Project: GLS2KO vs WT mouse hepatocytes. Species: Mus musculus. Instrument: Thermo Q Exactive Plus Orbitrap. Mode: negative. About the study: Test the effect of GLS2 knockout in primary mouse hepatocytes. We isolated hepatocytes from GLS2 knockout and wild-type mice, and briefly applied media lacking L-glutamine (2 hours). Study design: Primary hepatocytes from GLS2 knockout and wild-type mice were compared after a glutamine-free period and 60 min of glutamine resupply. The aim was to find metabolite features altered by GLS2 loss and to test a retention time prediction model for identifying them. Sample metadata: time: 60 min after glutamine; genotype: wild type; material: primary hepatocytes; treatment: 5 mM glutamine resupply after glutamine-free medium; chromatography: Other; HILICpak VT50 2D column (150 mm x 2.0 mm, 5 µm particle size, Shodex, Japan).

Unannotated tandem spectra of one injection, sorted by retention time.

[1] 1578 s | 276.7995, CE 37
126.905 (100), 276.800 (84)

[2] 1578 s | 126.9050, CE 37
126.905 (100)

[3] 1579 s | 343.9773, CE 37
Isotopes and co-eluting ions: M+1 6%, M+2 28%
71.316 (73), 71.319 (15), 85.889 (17), 90.395 (15), 94.520 (15), 98.949 (100), 103.556 (16), 108.580 (16), 190.190 (19)

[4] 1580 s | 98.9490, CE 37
82.954 (5), 98.949 (100)

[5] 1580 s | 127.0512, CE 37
126.905 (100), 127.052 (1)

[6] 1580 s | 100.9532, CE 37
84.951 (100)

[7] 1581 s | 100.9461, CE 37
84.951 (4), 100.946 (100)

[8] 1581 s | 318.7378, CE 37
72.145 (7), 97.533 (3), 126.905 (29), 179.968 (3), 318.738 (100)

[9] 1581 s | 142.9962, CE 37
51.511 (15), 75.009 (100), 89.383 (17), 95.688 (16), 114.156 (16), 118.048 (14)

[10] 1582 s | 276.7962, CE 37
126.905 (100), 276.800 (89)

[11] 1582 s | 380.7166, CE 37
126.905 (100), 380.715 (10)

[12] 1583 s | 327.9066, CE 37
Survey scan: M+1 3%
126.905 (100)

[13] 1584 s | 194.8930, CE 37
71.901 (3), 126.905 (100)

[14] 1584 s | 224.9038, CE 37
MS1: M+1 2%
71.023 (11), 126.905 (100)

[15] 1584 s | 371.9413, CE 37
126.905 (100)

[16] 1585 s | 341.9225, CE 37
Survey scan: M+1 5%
71.613 (11), 94.949 (2), 114.685 (2), 126.905 (100), 190.160 (2), 208.332 (3), 215.280 (2), 325.574 (3)

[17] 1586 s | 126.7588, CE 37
126.905 (100)

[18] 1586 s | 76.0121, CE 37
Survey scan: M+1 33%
50.316 (11), 59.867 (10), 61.410 (13), 62.097 (10), 76.012 (100)

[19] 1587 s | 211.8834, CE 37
71.961 (3), 118.031 (3), 126.905 (100), 173.963 (3), 211.883 (6)

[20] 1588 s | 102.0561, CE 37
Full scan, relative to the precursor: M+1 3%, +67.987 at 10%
71.939 (99), 77.664 (52), 80.295 (52), 102.056 (100)

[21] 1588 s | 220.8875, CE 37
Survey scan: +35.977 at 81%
57.692 (7), 71.411 (14), 71.415 (14), 73.317 (5), 78.403 (6), 90.277 (7), 97.216 (6), 98.949 (100), 136.297 (6), 147.003 (6), 193.427 (7), 214.841 (6)

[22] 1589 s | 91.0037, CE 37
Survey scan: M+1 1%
58.052 (65), 72.636 (100)

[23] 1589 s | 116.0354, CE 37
53.434 (22), 72.524 (49), 72.670 (21), 82.166 (24), 89.015 (100)

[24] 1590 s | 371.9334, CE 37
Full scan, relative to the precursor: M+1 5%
126.905 (100)

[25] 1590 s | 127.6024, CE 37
70.993 (82), 125.128 (100)

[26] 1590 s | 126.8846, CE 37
126.905 (100), 127.048 (1)

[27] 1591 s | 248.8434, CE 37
98.949 (100), 112.986 (3), 126.905 (11), 248.844 (16)

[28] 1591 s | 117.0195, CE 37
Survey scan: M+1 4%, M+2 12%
73.030 (100), 117.021 (26)

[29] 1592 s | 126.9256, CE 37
126.905 (100), 127.049 (1)

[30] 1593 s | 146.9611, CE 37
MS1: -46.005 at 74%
51.197 (78), 53.828 (94), 74.273 (95), 74.716 (90), 81.189 (93), 84.240 (79), 104.173 (100), 106.825 (84)

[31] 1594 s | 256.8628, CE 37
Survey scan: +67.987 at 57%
65.741 (4), 78.535 (3), 88.725 (4), 126.905 (100), 161.248 (4)

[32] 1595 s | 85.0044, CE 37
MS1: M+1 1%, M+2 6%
50.063 (5), 54.405 (6), 54.463 (5), 71.746 (14), 74.321 (6), 76.509 (6), 85.005 (100)

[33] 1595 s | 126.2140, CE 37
62.262 (57), 77.721 (58), 106.192 (59), 108.732 (56), 122.652 (62), 126.213 (100)

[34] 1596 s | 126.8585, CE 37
126.905 (100), 127.049 (1)

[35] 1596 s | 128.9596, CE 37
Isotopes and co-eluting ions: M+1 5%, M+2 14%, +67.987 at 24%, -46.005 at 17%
74.643 (92), 78.922 (91), 89.157 (100)

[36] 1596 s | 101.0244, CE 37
84.951 (100)

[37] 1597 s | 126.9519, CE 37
126.905 (100)

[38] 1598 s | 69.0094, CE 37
68.996 (26), 69.010 (100)

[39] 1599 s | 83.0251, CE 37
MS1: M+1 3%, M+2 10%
71.570 (29), 83.025 (100)

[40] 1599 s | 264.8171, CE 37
71.078 (40), 74.683 (8), 97.388 (11), 98.949 (100), 126.905 (79), 141.375 (8), 174.419 (8)

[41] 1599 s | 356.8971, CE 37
57.325 (11), 67.361 (11), 70.649 (10), 82.745 (11), 94.329 (12), 126.905 (100), 135.235 (11), 167.034 (13), 304.004 (12)

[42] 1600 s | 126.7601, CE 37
126.905 (100)

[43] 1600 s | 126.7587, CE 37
126.905 (100)

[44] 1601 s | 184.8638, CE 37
51.301 (6), 54.517 (7), 64.757 (8), 72.608 (9), 96.632 (6), 121.341 (6), 126.905 (100), 184.864 (38)

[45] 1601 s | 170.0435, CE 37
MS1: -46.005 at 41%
54.448 (7), 55.608 (7), 83.393 (6), 97.434 (6), 102.056 (100), 137.452 (6), 149.269 (6), 157.592 (7)

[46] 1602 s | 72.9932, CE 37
53.772 (42), 72.993 (100)

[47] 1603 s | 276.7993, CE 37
126.905 (100), 276.799 (83)

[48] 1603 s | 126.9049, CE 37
126.905 (100)

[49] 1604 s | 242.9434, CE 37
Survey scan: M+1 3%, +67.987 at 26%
90.985 (4), 118.966 (27), 146.962 (51), 152.877 (5), 154.983 (5), 174.956 (100)

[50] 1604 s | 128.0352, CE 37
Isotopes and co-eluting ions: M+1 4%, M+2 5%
62.309 (12), 67.586 (11), 71.132 (34), 71.136 (49), 97.390 (15), 112.016 (12), 128.036 (100)

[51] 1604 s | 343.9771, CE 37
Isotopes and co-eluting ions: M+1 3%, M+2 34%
67.209 (12), 67.839 (12), 72.112 (26), 90.588 (14), 91.171 (11), 98.950 (100), 109.437 (12), 109.837 (13), 124.754 (12)

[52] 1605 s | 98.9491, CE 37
82.954 (5), 98.949 (100)

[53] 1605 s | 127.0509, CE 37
126.905 (100), 127.049 (1)

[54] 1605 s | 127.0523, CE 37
126.905 (100), 127.050 (1)

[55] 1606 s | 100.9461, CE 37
84.951 (4), 100.946 (100)

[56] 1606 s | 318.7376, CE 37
80.955 (2), 126.905 (21), 187.771 (2), 318.737 (100)

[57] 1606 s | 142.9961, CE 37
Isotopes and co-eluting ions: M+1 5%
71.757 (10), 75.009 (100), 82.030 (12), 84.343 (11), 85.487 (12)

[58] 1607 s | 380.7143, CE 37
126.905 (100), 380.715 (11)

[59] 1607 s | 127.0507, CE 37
126.905 (100), 127.049 (1)

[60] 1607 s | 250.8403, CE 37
100.946 (100), 126.905 (11), 250.840 (16)
